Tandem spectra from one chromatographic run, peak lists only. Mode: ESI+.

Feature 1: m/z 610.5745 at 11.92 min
83.0802 21
86.0574 9
109.0960 14
110.1020 8
111.0793 12
111.1177 10
162.1329 10
228.1407 8
267.2668 21
287.7109 11
301.8792 8
340.2830 8
340.3152 8
344.3116 16
508.3334 8
523.5026 8
592.5817 15
593.5674 9
607.4772 10
607.5331 12
608.4915 8
610.5765 100

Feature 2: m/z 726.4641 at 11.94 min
685.4366 100
686.4406 49
687.4387 11
723.5875 3

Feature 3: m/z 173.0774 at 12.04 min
115.0471 11
128.1085 10
130.0497 7
132.0642 9
133.9323 11
150.9720 10
173.0787 100

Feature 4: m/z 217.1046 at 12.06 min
121.0735 16
130.0610 8
133.9278 28
134.0683 7
135.9285 10
142.0727 12
151.9405 35
174.9543 9
175.0270 11
217.1034 100

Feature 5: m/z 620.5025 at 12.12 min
158.0309 4
202.1211 14
216.1418 4
217.1565 6
309.2914 5
350.1819 5
385.2959 4
504.4281 4
561.4514 4
576.4313 8
577.4466 4
604.4730 80
605.4752 37
606.4617 6
617.4164 5
617.4888 7
617.5543 13
617.9109 4
618.4028 5
618.4693 8
618.5507 14
620.5039 100

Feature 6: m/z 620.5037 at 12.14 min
137.1313 3
174.0908 3
202.1263 6
216.1288 3
308.1256 4
334.2411 4
335.2335 3
348.2573 4
572.5101 3
576.4414 4
604.4720 71
605.4756 29
606.4760 11
617.3955 4
617.5652 7
617.9128 9
618.3276 3
618.4155 7
618.4791 5
618.5183 4
618.5590 4
620.5014 100

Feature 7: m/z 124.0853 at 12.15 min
78.0310 2
82.9395 1
97.0781 1
100.9452 1
105.9507 1
116.9704 1
121.9689 1
124.0851 100

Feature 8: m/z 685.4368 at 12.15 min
165.1635 1
167.0594 1
177.1660 1
184.0762 1
186.0746 1
237.2405 1
241.9887 1
265.2567 1
271.1550 1
273.1835 1
345.3031 1
390.2581 1
496.2539 1
547.5080 1
608.4127 1
649.8304 1
665.4605 1
670.2119 1
682.5786 1
682.6641 1
683.5410 1
685.4361 100

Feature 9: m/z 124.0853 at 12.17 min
83.0587 1
105.9521 1
107.0584 2
112.0066 2
115.9500 2
116.9679 1
124.0851 100

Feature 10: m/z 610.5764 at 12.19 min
95.0841 16
102.0529 7
111.1134 7
123.1138 14
184.0754 11
190.9537 7
235.1564 6
252.2803 8
265.2686 15
267.2710 8
279.0020 7
300.2958 7
313.2842 8
326.3001 10
339.2947 6
344.3366 8
371.1185 7
535.4140 10
592.5664 18
607.5466 9
608.3622 9
610.5753 100

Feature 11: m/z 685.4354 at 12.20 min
178.9786 1
181.0255 1
184.0734 1
209.2449 1
225.0475 1
245.1731 1
297.2441 1
325.2740 1
339.2911 1
355.0683 1
359.0252 1
372.1102 1
412.6932 1
429.0851 1
544.7790 1
620.4435 1
666.2217 1
680.4611 1
682.3176 1
682.6373 1
683.5370 1
685.4345 100

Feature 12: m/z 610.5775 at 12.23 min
123.1157 11
124.1221 9
151.1108 6
173.0251 8
184.0722 10
241.2498 8
247.2412 19
267.2712 8
301.2742 7
308.2929 8
311.2235 7
326.3044 16
344.3101 11
474.2339 8
477.7623 7
508.6622 7
592.5739 14
607.3912 9
607.5416 11
608.4655 7
608.9164 7
610.5822 100

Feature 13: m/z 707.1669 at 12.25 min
121.0627 15
184.0720 58
197.1140 17
216.1249 20
227.0317 18
273.1444 15
300.0635 21
301.1403 15
356.0699 20
372.1086 28
424.3602 16
430.1002 16
439.1983 41
495.2685 55
551.3275 30
551.3563 22
607.3959 45
653.6889 20
663.4607 29
663.5629 16
704.3853 22
707.1750 100

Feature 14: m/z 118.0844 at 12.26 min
94.9395 16
118.0842 100

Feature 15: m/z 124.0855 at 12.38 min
115.9226 2
115.9636 1
124.0852 100

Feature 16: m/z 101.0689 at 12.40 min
78.9972 4
88.9988 4
98.0068 5
99.0061 4
101.0690 100

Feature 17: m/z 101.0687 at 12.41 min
88.9984 16
94.9411 8
97.0094 9
98.0061 20
101.0686 100

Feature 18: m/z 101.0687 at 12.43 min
88.9990 2
98.0050 12
99.0023 3
101.0685 100

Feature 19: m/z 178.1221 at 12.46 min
81.0433 11
112.1086 9
122.0822 9
135.9283 16
136.0902 14
147.0658 6
147.1310 6
153.9369 13
171.9428 10
176.1277 9
178.1188 100

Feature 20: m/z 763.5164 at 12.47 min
101.0684 100
120.9634 4
184.0738 59
185.0767 10
188.0718 5
258.1736 4
306.2721 4
438.8140 5
665.4092 4
676.5792 4
702.5992 5
703.6022 7
706.7949 4
738.2872 4
740.9965 5
753.0277 4
759.5552 5
760.5715 8
760.6514 4
761.4216 4
761.5531 5
761.5999 6

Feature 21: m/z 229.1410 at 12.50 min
95.0830 6
111.0524 6
129.9627 4
150.9256 9
181.9741 14
182.8934 5
184.8900 12
186.9571 6
186.9814 21
188.9767 8
206.0059 9
211.1192 9
229.1402 100

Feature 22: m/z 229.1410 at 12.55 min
97.0981 4
119.9729 2
124.1072 4
130.0861 4
133.0642 3
133.1027 5
145.9557 14
156.9578 3
163.9596 6
181.9795 3
184.8878 10
184.9814 5
185.9850 3
189.1152 3
229.1405 100

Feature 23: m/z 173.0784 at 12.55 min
130.0626 7
130.0891 7
133.9258 11
160.9698 5
163.9940 6
173.0783 100

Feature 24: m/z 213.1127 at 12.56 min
129.0241 9
130.0818 25
154.0571 13
187.1026 10
194.1000 12
213.1119 100

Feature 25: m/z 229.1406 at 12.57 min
80.9449 6
90.9771 9
119.9752 3
133.9792 6
142.9921 21
147.9518 15
148.9731 5
150.0602 14
161.0139 7
163.9618 11
168.0764 6
181.9751 3
184.8891 15
186.9834 6
188.9243 5
229.1412 100

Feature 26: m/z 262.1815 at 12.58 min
116.9694 18
130.9205 43
133.0979 16
146.0650 27
161.0946 12
179.0866 11
184.8914 22
190.2238 22
203.1126 17
206.1300 12
217.1502 20
218.1632 13
228.8983 35
230.8877 22
232.8512 15
240.8681 14
243.8653 16
262.1823 100

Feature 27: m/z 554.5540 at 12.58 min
80.9420 7
99.1162 7
223.0713 8
225.0414 7
227.0396 7
254.2430 9
254.2834 7
256.2603 9
270.3064 9
282.2817 13
291.1591 7
298.2730 9
300.2953 26
314.3149 8
342.7658 7
489.7677 7
491.3960 7
550.8809 7
551.5182 14
551.6326 19
552.5576 7
554.5530 100

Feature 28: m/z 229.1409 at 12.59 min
119.9769 7
121.9700 6
128.9611 4
131.0096 2
133.9693 3
144.9258 5
145.9555 22
147.9623 8
148.0859 3
163.9632 8
181.9741 5
184.8865 19
186.0909 4
186.9841 17
190.1030 4
200.9782 5
229.1410 100

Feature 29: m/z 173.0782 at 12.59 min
85.0627 7
87.0405 11
116.0679 7
120.9051 7
130.0628 19
132.1055 10
148.9719 7
151.9410 7
156.0643 7
160.8680 16
169.9477 8
173.0791 100

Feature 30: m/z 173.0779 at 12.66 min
130.0578 12
132.0991 5
150.9617 5
151.9465 3
173.0792 100

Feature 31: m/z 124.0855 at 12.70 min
83.0577 2
115.9653 1
121.9652 1
124.0853 100

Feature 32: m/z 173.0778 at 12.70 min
87.0898 7
112.0746 6
130.0597 18
133.9230 10
148.9245 6
148.9813 8
150.9747 11
173.0788 100

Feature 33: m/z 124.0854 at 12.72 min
83.0560 1
104.9594 1
107.0580 1
112.0946 1
112.9493 1
119.1404 1
124.0858 100

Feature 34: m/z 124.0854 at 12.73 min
83.0593 1
105.9506 1
116.9697 1
121.9635 1
124.0850 100

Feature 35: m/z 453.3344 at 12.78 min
85.0245 14
141.9864 10
169.0103 11
170.9954 7
184.0804 8
187.0361 29
191.0911 10
193.1844 10
204.9886 9
226.9507 7
245.8491 8
252.8793 9
284.8207 9
286.9784 9
376.7350 8
422.8015 9
427.9972 13
434.8075 13
436.4026 8
438.4166 8
451.2292 10
453.3293 100

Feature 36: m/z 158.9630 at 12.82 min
90.9747 100
121.9640 9
137.9747 7

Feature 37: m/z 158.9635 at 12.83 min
90.9733 100
119.9584 6
126.9484 8
137.9795 5
145.9658 8

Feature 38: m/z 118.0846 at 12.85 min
94.9402 10
118.0850 100

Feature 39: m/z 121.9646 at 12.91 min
80.9367 1
98.9488 1
121.9645 100

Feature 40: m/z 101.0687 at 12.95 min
98.0048 6
101.0690 100

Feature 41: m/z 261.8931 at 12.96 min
80.9415 61
116.9674 29
131.9074 32
179.0872 73
215.0265 39
220.1328 59
221.8669 76
233.8967 51
237.9969 54
240.8757 54
243.8855 51
255.9034 39
259.8779 39
260.1493 59
261.8966 100

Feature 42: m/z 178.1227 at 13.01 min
124.0480 9
126.0639 5
131.0714 9
132.0899 7
153.9390 33
161.1067 4
178.1190 100

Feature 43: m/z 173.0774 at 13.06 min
130.0633 15
131.0544 5
132.0793 7
133.9323 4
148.9770 4
151.0913 7
151.1646 5
151.9393 7
157.0722 5
158.9717 8
160.9158 7
173.0776 100

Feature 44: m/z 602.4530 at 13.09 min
132.1754 4
135.0035 4
260.9295 4
281.0959 3
306.1098 4
319.2245 4
321.1379 24
322.1467 10
323.1408 5
334.1450 5
349.1414 4
446.2650 5
502.2988 5
502.3368 12
530.3650 5
544.3914 4
572.4205 4
588.4196 6
598.2534 5
599.5276 6
599.5760 5
602.4554 100

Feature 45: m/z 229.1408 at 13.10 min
90.0517 5
110.0718 5
124.9114 5
141.9816 6
143.9883 6
145.9156 2
145.9557 5
175.1105 5
181.9745 5
184.8877 3
186.9772 8
187.9854 6
188.1187 2
190.8959 4
204.9754 6
206.0349 6
207.0159 2
210.1165 5
211.0990 3
212.1289 3
229.1391 100

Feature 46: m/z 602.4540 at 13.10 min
85.0988 5
189.1210 4
235.2042 3
242.8430 4
293.1355 8
297.9759 4
321.1338 7
322.1385 5
363.1776 4
390.2133 4
413.2715 4
502.3363 6
514.3171 4
517.3503 4
531.3605 5
572.4250 3
573.4117 4
599.4283 4
599.5175 5
600.4100 3
600.5413 8
602.4588 100

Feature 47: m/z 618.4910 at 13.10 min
151.0722 5
187.0966 5
202.1224 9
205.1994 6
292.1323 7
295.1231 9
324.1572 6
330.9413 5
336.1583 13
337.1689 6
352.1931 9
406.2460 5
477.3390 5
576.4300 6
591.4562 7
602.4613 27
604.4743 22
605.4649 13
615.5832 52
616.4839 12
616.5834 33
618.4855 100

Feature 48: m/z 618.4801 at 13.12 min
95.0854 7
174.0950 6
202.1169 12
212.1066 8
308.1278 14
309.2074 6
324.1722 7
324.3016 6
334.2472 12
336.1620 9
354.2642 7
409.7728 6
554.2419 6
577.3948 7
602.4548 19
603.4630 6
604.4739 31
605.4744 7
607.6032 8
615.5818 62
616.5693 26
618.4877 100

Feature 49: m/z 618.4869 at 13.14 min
186.0922 7
202.1216 18
210.0998 5
291.1053 6
292.1391 5
308.1277 6
308.1768 5
324.1424 6
352.1992 7
462.2938 8
574.4694 5
582.4061 5
591.4803 6
602.4601 18
604.4764 33
605.4775 18
615.5351 16
615.5801 52
616.0192 5
616.4756 12
616.5887 22
618.4827 100

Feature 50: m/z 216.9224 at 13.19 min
80.9446 100
90.9749 86
117.9763 34
133.9298 78
135.0936 35
135.9257 74
160.0892 31
169.9508 20
187.0806 23
199.0913 36

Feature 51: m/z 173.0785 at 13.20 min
87.0426 12
117.1077 10
130.0228 7
130.0569 6
150.9688 6
151.9366 10
151.9723 7
173.0795 100

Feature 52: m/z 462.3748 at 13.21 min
97.0616 7
143.0096 5
154.9787 6
158.0597 6
208.1116 6
218.0309 6
223.1391 12
234.1349 5
236.1404 6
243.2200 5
251.1295 93
252.1407 10
259.0382 5
264.1302 22
265.1404 14
266.1523 58
342.1774 5
344.1724 6
443.3057 6
445.4362 6
460.3438 11
462.3734 100

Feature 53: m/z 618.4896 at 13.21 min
82.0891 4
83.0803 8
120.0874 5
202.1228 9
213.9877 5
280.1307 5
295.1115 8
308.1311 5
324.1564 9
336.1494 6
336.3312 4
352.2441 5
569.4339 5
574.4229 5
602.4537 10
603.4573 6
604.4752 21
605.4766 7
615.5842 42
616.4896 6
616.5776 18
618.4863 100

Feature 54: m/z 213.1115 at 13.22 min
120.0452 8
130.0775 9
133.0979 10
152.1472 15
179.0861 9
195.1283 7
198.0832 6
198.0970 8
213.1145 100

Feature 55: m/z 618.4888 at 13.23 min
137.0575 7
202.1232 14
294.1108 13
305.1457 5
316.7810 5
321.1500 5
323.1454 5
336.1575 9
379.2154 7
489.2826 4
492.6691 5
560.4466 4
583.6193 4
602.4607 15
603.4562 6
604.4690 29
605.4814 6
615.5760 33
616.4717 9
616.5318 5
616.5840 17
618.4885 100

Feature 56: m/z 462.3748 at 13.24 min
135.9632 4
208.1939 4
223.1374 13
238.0856 4
251.1298 48
258.8918 3
259.1444 5
264.1361 7
265.1549 4
266.1084 4
266.1479 12
267.1552 13
282.8250 5
317.2097 5
325.1074 4
382.2705 3
407.7411 4
414.3067 3
415.2566 3
430.3462 4
459.3264 4
462.3724 100

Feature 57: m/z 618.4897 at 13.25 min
191.1060 5
202.1237 10
212.1086 5
308.1278 13
336.1493 8
381.3716 5
420.2571 7
462.8035 6
519.2779 6
557.2393 5
576.4334 11
600.4741 5
602.4547 24
603.4526 15
604.4671 24
605.4756 6
615.5349 15
615.5804 39
616.5177 9
616.5979 21
616.6481 6
618.4874 100

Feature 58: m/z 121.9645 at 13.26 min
83.0611 1
103.9500 1
121.9650 100

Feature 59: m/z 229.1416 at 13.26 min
119.9755 3
128.9643 7
131.0527 6
133.0923 5
133.9823 4
161.0205 7
163.9659 8
181.9692 3
184.8898 8
186.9806 4
190.9058 6
204.9891 11
211.1069 3
214.0806 6
225.8163 4
229.1412 100

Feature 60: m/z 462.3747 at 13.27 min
90.9749 9
192.0918 7
196.0403 4
207.0497 5
223.1399 7
226.9498 6
250.1345 5
251.1325 57
252.1325 5
264.1325 7
266.1554 18
278.1554 4
283.1926 4
303.0248 5
306.1912 4
379.1479 4
399.8068 4
414.1710 6
438.8751 5
459.3253 5
460.1768 5
462.3753 100

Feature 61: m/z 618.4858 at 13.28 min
174.0882 7
188.1106 10
217.1457 9
295.1213 10
297.1349 6
307.2585 7
308.1281 22
334.2522 9
336.1604 9
378.1947 6
602.4505 13
603.4702 11
604.4722 49
605.2931 6
605.4926 10
606.5059 8
615.3494 6
615.5218 6
615.5784 35
616.5445 8
616.5815 28
618.4918 100

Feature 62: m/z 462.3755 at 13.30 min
181.0193 9
191.8874 10
199.1333 6
223.1346 17
226.9487 7
235.0477 7
250.1148 8
251.1334 47
252.1365 22
252.8699 6
264.1422 34
265.7999 8
266.1545 53
267.1582 23
270.9638 9
274.1528 6
282.0987 7
395.3170 8
433.3306 7
443.1352 8
460.4543 9
462.3746 100

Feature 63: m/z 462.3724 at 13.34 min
80.9458 5
124.0862 6
151.0869 5
171.9830 5
192.0849 5
221.1255 5
223.1329 15
226.9500 11
251.1315 42
264.1349 10
266.1552 22
287.2434 5
294.9467 7
318.1845 5
390.2705 6
409.2502 5
421.2627 7
430.3483 6
459.3393 7
460.1290 6
460.8466 8
462.3711 100

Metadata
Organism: Mus musculus
Instrument: maXis
Study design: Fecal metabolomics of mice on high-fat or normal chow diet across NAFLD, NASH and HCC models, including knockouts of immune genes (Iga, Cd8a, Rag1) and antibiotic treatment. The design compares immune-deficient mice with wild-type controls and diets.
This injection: extract: ethanol-water (9:1); genotype: Iga knockout; material: feces; strain: C57Bl/6; time: 6 months; health: NASH, no IgA; antibiotics: none; treatment: normal chow diet; method: reverse phase C18, ESI positive, maXis Impact HD
Title: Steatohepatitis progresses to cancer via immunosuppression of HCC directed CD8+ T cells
